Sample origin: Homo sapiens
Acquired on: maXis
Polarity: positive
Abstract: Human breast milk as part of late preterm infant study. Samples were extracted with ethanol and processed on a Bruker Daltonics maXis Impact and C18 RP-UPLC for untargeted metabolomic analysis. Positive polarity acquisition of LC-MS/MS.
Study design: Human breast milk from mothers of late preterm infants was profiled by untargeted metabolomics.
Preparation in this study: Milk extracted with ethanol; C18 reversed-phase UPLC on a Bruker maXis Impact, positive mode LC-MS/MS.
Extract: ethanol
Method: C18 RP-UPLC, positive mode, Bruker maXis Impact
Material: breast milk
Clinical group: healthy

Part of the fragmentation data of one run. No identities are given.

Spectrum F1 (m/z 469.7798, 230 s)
133.086 | 60
144.078 | 100
279.041 | 95

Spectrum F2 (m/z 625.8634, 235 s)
393.972 | 3
415.973 | 3
455.986 | 3
475.997 | 2
477.987 | 4
478.992 | 3
540.006 | 8
541.011 | 9
558.015 | 5
559.022 | 2
622.030 | 40
623.032 | 100
624.035 | 20

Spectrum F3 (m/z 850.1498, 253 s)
101.070 | 8
115.085 | 6
116.071 | 15
183.150 | 21
198.123 | 8
199.182 | 9
211.145 | 6
212.137 | 6
226.119 | 55
227.105 | 12
227.179 | 8
257.118 | 5
295.173 | 9
309.158 | 9
323.173 | 49
327.164 | 17
341.183 | 11
342.186 | 5
355.233 | 12
408.261 | 6
422.234 | 7
436.257 | 18
437.258 | 7
438.235 | 100
439.237 | 22
440.250 | 10
470.242 | 7
511.291 | 22
551.318 | 6
598.304 | 9
606.363 | 6
624.374 | 15
625.371 | 8
696.414 | 6
697.373 | 13
721.423 | 6

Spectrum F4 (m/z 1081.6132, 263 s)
86.097 | 21
169.135 | 26
197.128 | 33
205.118 | 33
211.144 | 18
230.113 | 20
280.165 | 27
298.178 | 21
390.231 | 46
390.733 | 17
408.226 | 30
415.254 | 19
425.749 | 100
426.243 | 78
448.235 | 30
455.276 | 37
456.276 | 25
470.275 | 20
482.294 | 72
482.790 | 41
538.833 | 50
539.337 | 20
572.329 | 48
572.832 | 34
666.358 | 18
729.406 | 25
780.950 | 21
781.447 | 18
784.939 | 38
785.446 | 22
837.984 | 18
850.493 | 19
862.477 | 54
863.487 | 20
951.077 | 18
963.574 | 20

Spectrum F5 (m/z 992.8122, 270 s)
86.096 | 26
136.076 | 37
169.133 | 62
183.150 | 31
197.129 | 76
205.119 | 54
211.143 | 34
230.114 | 45
252.109 | 25
280.166 | 66
282.184 | 25
298.178 | 57
325.188 | 36
365.205 | 27
396.225 | 29
408.226 | 30
413.734 | 31
426.235 | 51
448.232 | 34
456.278 | 27
470.277 | 25
495.294 | 43
538.828 | 33
572.330 | 100
572.830 | 49
573.334 | 30
603.349 | 42
603.850 | 31
608.375 | 44
659.890 | 26
721.461 | 46
729.405 | 36
834.546 | 27
862.479 | 48
863.483 | 24
933.516 | 28

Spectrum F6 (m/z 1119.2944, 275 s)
183.151 | 7
198.123 | 6
226.118 | 65
227.120 | 9
309.152 | 9
323.173 | 12
324.158 | 9
327.164 | 5
341.183 | 100
342.185 | 13
422.239 | 8
436.256 | 7
440.253 | 12
493.276 | 4
511.292 | 18
512.296 | 6
533.307 | 9
565.315 | 5
596.381 | 4
624.374 | 14
625.372 | 5
696.406 | 5
697.385 | 5
698.370 | 4
719.395 | 5
887.473 | 16
888.487 | 8
905.483 | 13
906.488 | 10
907.496 | 6
955.035 | 5
1051.597 | 18
1052.594 | 9
1053.598 | 4
1055.606 | 8
1059.608 | 4

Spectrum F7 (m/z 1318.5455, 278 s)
141.103 | 22
205.119 | 30
226.120 | 41
272.178 | 23
280.165 | 26
300.171 | 56
354.178 | 64
369.193 | 59
387.205 | 57
415.257 | 25
426.237 | 44
453.245 | 43
468.265 | 73
486.272 | 33
552.314 | 40
572.330 | 65
572.833 | 34
573.331 | 20
686.880 | 19
784.942 | 59
785.446 | 61
785.947 | 33
856.501 | 26
857.004 | 34
862.477 | 44
863.484 | 21
906.032 | 43
906.535 | 47
907.038 | 26
955.567 | 55
956.067 | 51
956.574 | 37
957.070 | 21
1143.653 | 100
1144.656 | 63
1145.658 | 22

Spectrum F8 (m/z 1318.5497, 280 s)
205.117 | 30
226.118 | 46
272.176 | 30
298.177 | 25
300.171 | 72
354.178 | 65
355.179 | 25
369.194 | 80
387.203 | 68
408.224 | 21
415.257 | 23
426.235 | 36
453.248 | 74
468.261 | 80
469.261 | 26
486.268 | 24
552.314 | 49
572.331 | 80
572.831 | 52
784.940 | 71
785.445 | 72
785.939 | 25
856.508 | 22
857.005 | 24
862.478 | 49
863.484 | 37
873.559 | 23
906.028 | 50
906.534 | 55
933.514 | 22
955.564 | 44
956.071 | 52
956.570 | 33
1143.655 | 100
1144.653 | 59
1145.660 | 31

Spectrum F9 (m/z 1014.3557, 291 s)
101.070 | 23
183.149 | 35
198.124 | 19
199.181 | 14
205.117 | 19
211.144 | 25
226.119 | 100
227.120 | 15
227.176 | 15
280.168 | 15
309.158 | 17
323.173 | 37
327.166 | 20
354.178 | 45
355.234 | 33
408.262 | 12
426.235 | 13
436.255 | 34
453.246 | 24
476.769 | 13
511.288 | 27
526.301 | 16
533.308 | 15
572.327 | 16
598.303 | 18
604.335 | 13
624.374 | 40
625.378 | 13
696.411 | 19
697.372 | 19
744.428 | 13
824.469 | 13
862.481 | 25
889.523 | 15
946.536 | 21
952.532 | 17

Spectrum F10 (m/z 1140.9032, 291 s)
101.072 | 18
183.148 | 39
197.129 | 20
198.125 | 18
205.118 | 21
211.145 | 29
226.118 | 100
226.152 | 18
298.175 | 18
309.157 | 19
323.171 | 50
327.168 | 30
354.177 | 41
355.237 | 38
426.235 | 18
436.253 | 45
440.249 | 21
453.246 | 28
511.288 | 50
512.288 | 18
526.303 | 18
572.329 | 38
572.834 | 24
598.305 | 19
624.372 | 79
625.373 | 22
697.371 | 23
721.425 | 16
784.948 | 22
862.479 | 25
946.541 | 16
952.534 | 21
1051.596 | 64
1052.599 | 34
1053.596 | 17
1059.617 | 18

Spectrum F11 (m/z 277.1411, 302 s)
173.055 | 12
183.039 | 4
201.046 | 100
202.050 | 5
219.058 | 75
220.062 | 7
277.141 | 6

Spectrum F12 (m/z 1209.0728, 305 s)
183.147 | 4
198.126 | 4
211.145 | 5
226.118 | 21
227.105 | 4
231.116 | 4
309.156 | 4
310.212 | 5
323.172 | 15
324.173 | 4
327.167 | 7
328.164 | 3
339.206 | 4
341.183 | 10
342.185 | 3
356.190 | 4
388.164 | 3
427.240 | 4
436.258 | 12
438.235 | 100
438.307 | 4
439.237 | 24
440.249 | 6
470.243 | 6
511.290 | 7
540.320 | 4
551.318 | 6
598.304 | 7
624.371 | 9
697.373 | 4
721.411 | 3
755.468 | 4
946.535 | 4
1059.621 | 7
1060.623 | 4
1061.590 | 4

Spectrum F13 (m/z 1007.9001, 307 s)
70.066 | 10
86.096 | 16
101.071 | 18
115.085 | 9
155.119 | 12
169.129 | 15
183.150 | 40
197.127 | 15
198.124 | 13
203.121 | 44
211.143 | 28
212.142 | 11
226.119 | 87
227.123 | 9
231.114 | 16
309.156 | 13
310.211 | 14
323.170 | 41
327.168 | 21
339.205 | 16
341.182 | 27
342.193 | 10
422.238 | 14
436.253 | 33
438.235 | 100
439.237 | 34
440.232 | 14
452.286 | 9
470.245 | 14
487.256 | 9
507.231 | 9
511.289 | 17
525.341 | 16
598.304 | 19
624.374 | 19
697.366 | 14

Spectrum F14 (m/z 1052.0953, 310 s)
86.097 | 25
101.069 | 21
155.117 | 35
169.135 | 21
183.149 | 65
197.128 | 21
198.127 | 24
203.121 | 72
211.145 | 71
212.147 | 16
226.119 | 100
231.118 | 29
323.173 | 42
327.167 | 23
339.200 | 20
354.177 | 24
355.179 | 15
360.195 | 69
361.199 | 19
426.238 | 19
436.256 | 46
440.253 | 22
452.285 | 19
453.251 | 22
470.244 | 15
507.227 | 16
511.288 | 26
533.310 | 16
572.834 | 19
598.307 | 19
624.375 | 49
697.368 | 16
784.941 | 18
836.529 | 15
862.483 | 16
946.540 | 22

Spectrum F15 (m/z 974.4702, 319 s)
70.066 | 15
86.097 | 22
101.072 | 26
110.071 | 17
155.117 | 43
169.133 | 19
183.148 | 47
197.128 | 16
198.125 | 23
203.121 | 54
205.118 | 15
211.144 | 43
226.119 | 100
226.153 | 14
227.123 | 13
231.117 | 16
323.173 | 43
327.166 | 17
339.200 | 17
354.177 | 29
418.767 | 13
436.255 | 26
438.305 | 17
453.244 | 14
470.245 | 16
507.224 | 13
511.290 | 31
572.329 | 14
598.301 | 21
604.336 | 14
624.371 | 40
625.375 | 16
697.368 | 21
729.401 | 13
836.528 | 15
862.477 | 12

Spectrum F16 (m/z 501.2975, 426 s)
120.966 | 3
145.995 | 3
195.001 | 10
341.306 | 32
342.308 | 7
381.304 | 4
443.254 | 14
461.264 | 100
462.267 | 13
477.228 | 3
495.239 | 3

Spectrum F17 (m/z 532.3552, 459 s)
263.048 | 11
319.107 | 34
337.205 | 17
375.173 | 100
376.178 | 46
431.230 | 82
432.239 | 16
487.301 | 17
532.358 | 20

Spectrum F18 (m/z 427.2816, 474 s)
365.108 | 5
367.195 | 13
427.284 | 100

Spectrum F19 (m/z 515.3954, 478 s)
99.021 | 7
112.029 | 37
121.035 | 6
131.002 | 7
149.013 | 11
167.026 | 10
191.021 | 4
223.047 | 30
224.052 | 4
231.144 | 40
232.146 | 6
240.147 | 11
295.195 | 8
313.208 | 18
313.275 | 9
314.211 | 7
331.218 | 45
332.224 | 4
350.257 | 100
350.760 | 37
351.265 | 11
352.761 | 6
369.235 | 6
387.241 | 28
388.244 | 9
405.247 | 11

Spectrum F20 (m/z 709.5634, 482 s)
184.074 | 47
343.194 | 13
344.201 | 6
349.211 | 27
350.215 | 23
353.267 | 100
354.270 | 13
355.277 | 6
379.283 | 52
380.279 | 9
403.152 | 6
669.412 | 6
706.526 | 6

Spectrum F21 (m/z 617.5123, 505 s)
125.990 | 3
245.936 | 2
247.933 | 2
274.936 | 2
287.950 | 2
289.944 | 5
290.925 | 3
291.940 | 5
309.958 | 2
311.950 | 2
329.960 | 3
331.952 | 7
332.939 | 2
333.950 | 4
349.964 | 2
351.959 | 7
353.958 | 4
354.943 | 3
371.967 | 3
373.961 | 3
393.972 | 17
395.962 | 2
413.978 | 13
415.973 | 11
455.989 | 17
457.986 | 7
475.993 | 18
477.990 | 40
478.997 | 2
494.000 | 2
495.997 | 3
539.921 | 2
540.007 | 94
541.011 | 3
558.017 | 30
617.512 | 100

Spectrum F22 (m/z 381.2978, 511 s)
131.001 | 7
142.999 | 4
153.019 | 6
167.009 | 8
167.041 | 5
174.989 | 14
176.986 | 8
181.052 | 8
184.986 | 6
185.011 | 11
189.004 | 12
191.000 | 10
195.050 | 4
199.001 | 6
199.025 | 9
200.996 | 4
203.022 | 8
381.296 | 100

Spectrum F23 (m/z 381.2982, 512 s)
130.999 | 14
140.985 | 7
142.999 | 10
144.997 | 7
145.018 | 5
153.021 | 10
159.007 | 5
167.009 | 7
167.037 | 8
170.995 | 12
174.991 | 20
176.983 | 6
181.052 | 8
183.049 | 6
185.011 | 26
187.001 | 8
189.003 | 29
190.009 | 5
191.004 | 5
198.999 | 13
199.023 | 9
201.010 | 5
203.022 | 9
213.042 | 7
217.039 | 6
338.342 | 6
381.297 | 100

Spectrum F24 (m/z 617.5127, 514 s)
125.992 | 3
248.984 | 2
269.940 | 4
287.948 | 3
289.944 | 5
290.925 | 2
291.939 | 2
311.947 | 3
329.959 | 3
331.952 | 9
333.946 | 3
351.958 | 6
353.959 | 4
373.965 | 4
391.976 | 4
393.968 | 15
395.966 | 4
413.976 | 10
415.974 | 16
455.987 | 18
457.991 | 6
475.994 | 22
477.990 | 35
478.990 | 3
540.007 | 100
541.018 | 3
558.017 | 34
602.017 | 3
617.513 | 99

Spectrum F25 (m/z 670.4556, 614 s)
166.088 | 4
670.455 | 100

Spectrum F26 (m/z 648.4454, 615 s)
262.254 | 7
648.442 | 100

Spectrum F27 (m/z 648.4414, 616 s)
133.083 | 2
144.078 | 3
262.258 | 2
648.442 | 100

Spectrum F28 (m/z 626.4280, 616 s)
456.997 | 2
476.991 | 2
478.992 | 4
540.005 | 3
541.009 | 9
542.011 | 2
559.022 | 4
622.033 | 5
623.031 | 100
624.034 | 24
626.429 | 100

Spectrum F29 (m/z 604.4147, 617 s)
89.060 | 1
133.088 | 2
166.092 | 1
266.283 | 3
588.605 | 1
601.479 | 1
601.516 | 2
604.415 | 100

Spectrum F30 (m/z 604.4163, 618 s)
133.083 | 1
144.076 | 1
166.091 | 1
177.113 | 1
266.288 | 1
569.318 | 1
601.529 | 1
604.415 | 100

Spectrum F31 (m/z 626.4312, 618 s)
476.993 | 2
478.998 | 3
541.009 | 10
542.014 | 2
559.024 | 3
622.026 | 3
622.927 | 2
623.033 | 100
624.033 | 29
626.428 | 60

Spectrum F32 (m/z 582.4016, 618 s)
133.086 | 1
144.076 | 1
177.106 | 1
558.018 | 1
569.311 | 1
582.403 | 100

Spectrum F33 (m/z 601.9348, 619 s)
133.084 | 100
144.077 | 86
166.089 | 98
177.113 | 65
377.217 | 76
569.310 | 65
599.483 | 63

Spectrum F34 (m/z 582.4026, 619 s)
89.058 | 1
133.085 | 1
144.075 | 1
177.112 | 1
558.014 | 1
582.402 | 100

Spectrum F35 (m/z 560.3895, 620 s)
89.061 | 1
133.085 | 1
144.077 | 1
525.286 | 1
560.389 | 100

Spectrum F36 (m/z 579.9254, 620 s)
133.087 | 86
144.078 | 100
166.091 | 92
177.115 | 78
221.139 | 53
421.244 | 51
569.306 | 69

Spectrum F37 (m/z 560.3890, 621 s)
89.059 | 1
133.084 | 1
144.079 | 1
177.113 | 1
377.231 | 1
525.294 | 1
560.389 | 100

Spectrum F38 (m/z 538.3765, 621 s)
89.060 | 1
133.085 | 1
144.075 | 1
166.089 | 1
177.112 | 1
250.254 | 1
262.253 | 2
280.260 | 1
282.274 | 1
337.805 | 1
381.800 | 1
481.276 | 1
489.809 | 1
525.290 | 1
526.284 | 1
538.377 | 100

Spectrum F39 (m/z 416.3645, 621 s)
80.949 | 2
122.070 | 3
135.080 | 2
150.066 | 22
151.075 | 100
152.081 | 14
153.056 | 3
177.089 | 7
191.108 | 19
192.103 | 2
205.117 | 3
416.365 | 36

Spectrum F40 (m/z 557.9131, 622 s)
89.059 | 98
144.075 | 100
